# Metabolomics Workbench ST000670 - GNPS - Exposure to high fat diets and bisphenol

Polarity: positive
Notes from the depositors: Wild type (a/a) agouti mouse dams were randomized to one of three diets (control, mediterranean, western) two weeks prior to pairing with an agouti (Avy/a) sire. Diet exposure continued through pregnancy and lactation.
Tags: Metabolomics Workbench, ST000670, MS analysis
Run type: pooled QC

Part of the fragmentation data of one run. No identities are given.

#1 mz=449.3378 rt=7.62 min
• 59.0625/52
• 149.0222/41
• 167.0336/5
• 191.0708/5
• 209.0863/15
• 279.1586/15
• 391.2875/53
• 413.2646/100
• 436.1981/12
• 436.3354/30
• 449.3317/15

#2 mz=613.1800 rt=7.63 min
• 239.0951/12
• 240.0972/4
• 285.0094/18
• 299.0623/19
• 311.2570/8
• 313.2737/38
• 337.2729/35
• 339.2874/13
• 344.9752/4
• 355.0685/62
• 356.0721/7
• 357.0677/10
• 358.0649/11
• 373.0775/9
• 415.0385/7
• 418.9939/10
• 575.5025/73
• 577.1197/6
• 593.5032/5
• 610.1842/100
• 610.5407/27
• 613.1818/70

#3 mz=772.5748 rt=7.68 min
• 184.0726/12
• 631.5664/5
• 721.5068/100

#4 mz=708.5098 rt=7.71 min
• 495.2652/15
• 551.3273/18
• 607.3916/25
• 663.4542/58
• 665.5118/6
• 685.4336/26
• 686.4386/28
• 686.5757/4
• 708.5129/100

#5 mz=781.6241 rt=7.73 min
• 184.0726/26
• 389.3056/21
• 390.3067/26
• 392.2906/10
• 393.2935/8
• 627.5679/7
• 640.5776/28
• 722.4803/4
• 750.5610/15
• 764.5915/24
• 768.5490/4
• 768.5887/20
• 776.5638/5
• 776.6125/100

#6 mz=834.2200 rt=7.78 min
• 184.0725/21
• 389.3047/18
• 392.2917/8
• 639.5715/12
• 762.5972/21
• 780.5864/100
• 834.2190/4

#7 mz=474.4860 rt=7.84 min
• 89.0609/14
• 107.0697/44
• 165.0896/3
• 184.0703/17
• 198.9647/6
• 216.9790/46
• 258.0374/12
• 264.2690/31
• 265.2740/6
• 275.2591/24
• 289.2712/50
• 300.0818/5
• 394.3485/9
• 409.2782/10
• 409.2928/6
• 426.1728/6
• 426.2646/9
• 426.3147/16
• 439.3065/3
• 457.4657/13
• 474.4867/100

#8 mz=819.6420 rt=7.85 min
• 184.0728/55
• 760.6138/5
• 761.5851/4
• 787.6683/100
• 819.6443/14

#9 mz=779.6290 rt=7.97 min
• 264.2679/24
• 337.2716/8
• 369.3523/4
• 420.3234/8
• 551.5034/5
• 586.5914/9
• 756.5927/32
• 766.6541/100
• 779.6316/37

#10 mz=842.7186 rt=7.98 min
• 184.0718/33
• 264.2678/23
• 612.6047/10
• 630.6178/26
• 751.5717/5
• 784.5793/5
• 792.6636/68
• 810.5977/100
• 842.7134/32

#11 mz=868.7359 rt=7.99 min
• 184.0723/15
• 792.6535/5
• 810.5977/13
• 850.6647/100
• 868.7288/20

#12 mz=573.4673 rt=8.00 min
• 59.0620/15
• 301.1453/6
• 413.2681/100
• 560.4761/16
• 560.5054/4
• 573.4699/12

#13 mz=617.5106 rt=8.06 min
• 231.0972/4
• 236.2370/1
• 264.2680/3
• 369.3522/13
• 558.1586/1
• 576.5708/8
• 577.4629/3
• 577.5135/4
• 594.4774/1
• 594.5647/5
• 599.4409/25
• 617.5091/100

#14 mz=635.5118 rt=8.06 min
• 59.0613/7
• 264.2663/4
• 369.3520/8
• 599.4406/15
• 604.5397/5
• 604.5952/10
• 617.1743/14
• 617.5095/100
• 617.5590/8
• 617.5879/4
• 622.5204/20
• 622.5919/5
• 635.5031/16

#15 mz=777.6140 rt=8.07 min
• 184.0730/18
• 339.2895/5
• 603.5345/14
• 617.5858/31
• 758.5706/100
• 777.6125/31

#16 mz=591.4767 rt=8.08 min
• 147.0803/4
• 147.1225/8
• 161.1290/7
• 175.1486/5
• 205.1154/4
• 223.1320/15
• 243.2150/7
• 257.2281/6
• 307.1141/5
• 363.1741/17
• 369.3502/100
• 475.3036/10
• 591.4742/35

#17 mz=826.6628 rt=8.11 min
• 184.0728/24
• 800.6519/75
• 826.6660/100

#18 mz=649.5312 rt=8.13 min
• 59.0620/49
• 149.0222/67
• 167.0366/9
• 209.0701/4
• 209.0837/10
• 279.1485/12
• 279.1608/7
• 391.2817/53
• 449.3341/35
• 449.3572/4
• 649.5297/100

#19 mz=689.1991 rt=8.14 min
• 240.0940/2
• 241.0976/3
• 303.0601/2
• 356.0685/2
• 357.0664/3
• 358.0716/4
• 360.0315/3
• 361.0250/6
• 362.0275/5
• 363.0253/4
• 364.0318/2
• 430.0915/4
• 431.0959/5
• 432.0830/7
• 433.0856/6
• 434.0857/6
• 603.5887/7
• 619.1988/2
• 621.6227/2
• 631.5588/4
• 649.5354/9
• 666.6018/43
• 666.6506/5
• 679.4832/4
• 679.5640/4
• 679.5970/17
• 679.6573/15
• 689.1968/100

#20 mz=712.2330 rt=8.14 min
• 357.0690/5
• 361.0267/7
• 363.0252/5
• 369.3482/5
• 431.0840/5
• 432.0843/8
• 434.0786/6
• 666.6062/24
• 679.4913/8
• 679.5953/13
• 689.1935/100
• 689.5304/7
• 712.2354/59

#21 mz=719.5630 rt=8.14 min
• 339.2194/6
• 351.2136/9
• 362.0288/8
• 369.3501/34
• 432.0982/5
• 434.0824/5
• 666.5972/14
• 679.5854/13
• 679.6495/7
• 689.1603/33
• 689.1998/67
• 689.5444/12
• 712.2289/100
• 712.5447/7
• 712.5736/5
• 719.5626/92

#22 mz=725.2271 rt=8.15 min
• 59.0624/33
• 339.2146/4
• 339.2275/11
• 351.2152/12
• 369.3514/49
• 413.2661/4
• 643.5205/9
• 659.4954/4
• 666.5933/10
• 679.6059/10
• 679.6434/4
• 679.6776/5
• 688.2205/4
• 689.1484/14
• 689.1775/4
• 689.2072/35
• 712.2388/64
• 712.5433/10
• 712.6141/12
• 719.5162/11
• 719.5627/88
• 719.6058/7
• 725.2292/100

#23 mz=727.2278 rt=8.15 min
• 59.0624/18
• 333.2019/7
• 369.3513/24
• 643.5236/16
• 659.4876/10
• 666.4967/5
• 666.6075/7
• 689.1450/5
• 689.1906/27
• 712.2338/51
• 712.5928/4
• 719.5151/13
• 719.5586/60
• 719.5967/11
• 725.2281/100
• 725.5090/7
• 725.5300/7
• 725.5540/51
• 725.5916/9
• 727.2236/42

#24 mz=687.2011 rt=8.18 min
• 431.0857/5
• 432.0868/6
• 550.6276/17
• 628.6008/22
• 668.5939/100
• 687.1994/53

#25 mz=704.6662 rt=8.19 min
• 59.0623/9
• 336.2227/5
• 369.3551/9
• 370.3517/5
• 431.0857/4
• 432.0865/7
• 550.6226/6
• 579.5333/100
• 628.6022/11
• 668.5912/37
• 687.1987/38
• 687.5283/15
• 687.5554/6
• 694.5410/17
• 694.5987/6
• 704.6608/35

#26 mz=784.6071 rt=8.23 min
• 184.0721/100
• 185.0756/6
• 553.4592/36
• 576.5325/36
• 589.4598/29
• 589.5303/68
• 601.5130/9
• 604.6020/4
• 643.5985/69
• 725.5110/11
• 766.6628/5
• 782.0648/5

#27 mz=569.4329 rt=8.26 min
• 143.0155/5
• 279.0939/5
• 329.2144/22
• 347.2286/4
• 515.4123/53
• 532.3733/7
• 532.4366/18
• 532.4692/4
• 532.5314/4
• 569.4319/100

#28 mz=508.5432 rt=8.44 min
• 149.0222/14
• 301.1413/6
• 413.2662/100
• 508.5451/45

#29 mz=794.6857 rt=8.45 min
• 184.0728/33
• 264.2678/9
• 413.2697/6
• 551.4459/4
• 551.6328/4
• 574.5248/4
• 614.6285/7
• 776.6520/100
• 794.6879/65

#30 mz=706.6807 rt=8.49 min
• 59.0623/18
• 264.2690/2
• 495.2617/2
• 551.3213/2
• 604.6053/2
• 607.3933/2
• 630.6196/3
• 662.6463/2
• 663.4527/7
• 670.6116/17
• 680.6660/33
• 706.6827/100
